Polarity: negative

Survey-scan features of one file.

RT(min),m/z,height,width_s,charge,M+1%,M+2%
0.06,467.769,5.1e0,6,-,-,-
0.08,352.850,1.0e1,5,-,-,-
0.08,174.877,1.2e1,3,-,-,-
0.09,190.925,2.2e1,6,-,-,-
0.10,218.870,1.1e1,3,-,-,-
0.11,103.923,1.5e1,7,-,-,-
0.12,263.868,9.9e0,2,-,-,-
0.14,469.785,9.6e0,4,-,-,-
0.14,145.926,6.1e0,5,-,-,-
0.15,134.866,1.0e1,4,-,-,-
0.17,174.877,9.6e0,13,-,-,-
0.18,137.009,4.8e1,6,-,-,-
0.18,156.893,6.1e0,9,-,-,-
0.20,100.932,6.0e0,2,-,-,-
0.21,152.901,8.1e0,3,-,-,-
0.21,129.883,4.1e0,4,-,-,-
0.22,130.880,5.1e0,4,-,-,-
0.23,134.989,1.1e1,3,-,-,-
0.23,270.859,6.1e0,3,-,-,-
0.24,116.928,3.1e1,19,-,-,-
0.24,146.936,2.0e1,7,-,-,-
0.24,173.870,1.2e1,5,-,-,-
0.25,206.973,2.0e1,4,-,-,-
0.25,190.925,1.5e1,5,-,-,-
0.26,103.922,1.4e1,4,-,-,-
0.28,352.856,8.1e0,4,-,-,-
0.30,145.925,9.1e0,6,-,-,-
0.30,115.922,8.4e0,8,-,-,-
0.30,117.934,7.1e0,4,-,-,-
0.34,206.968,1.5e1,3,-,-,-
0.34,206.921,8.1e0,3,-,-,-
0.36,174.872,7.9e0,5,-,-,-
0.36,132.870,6.1e0,4,-,-,-
0.36,263.867,9.6e0,4,-,-,-
0.37,210.951,6.1e0,6,-,-,-
0.38,173.873,1.5e1,7,-,-,-
0.38,183.012,1.2e1,5,-,-,-
0.38,103.918,1.1e1,7,-,-,-
0.39,162.985,1.3e1,10,-,-,-
0.39,160.895,6.1e0,4,-,-,-
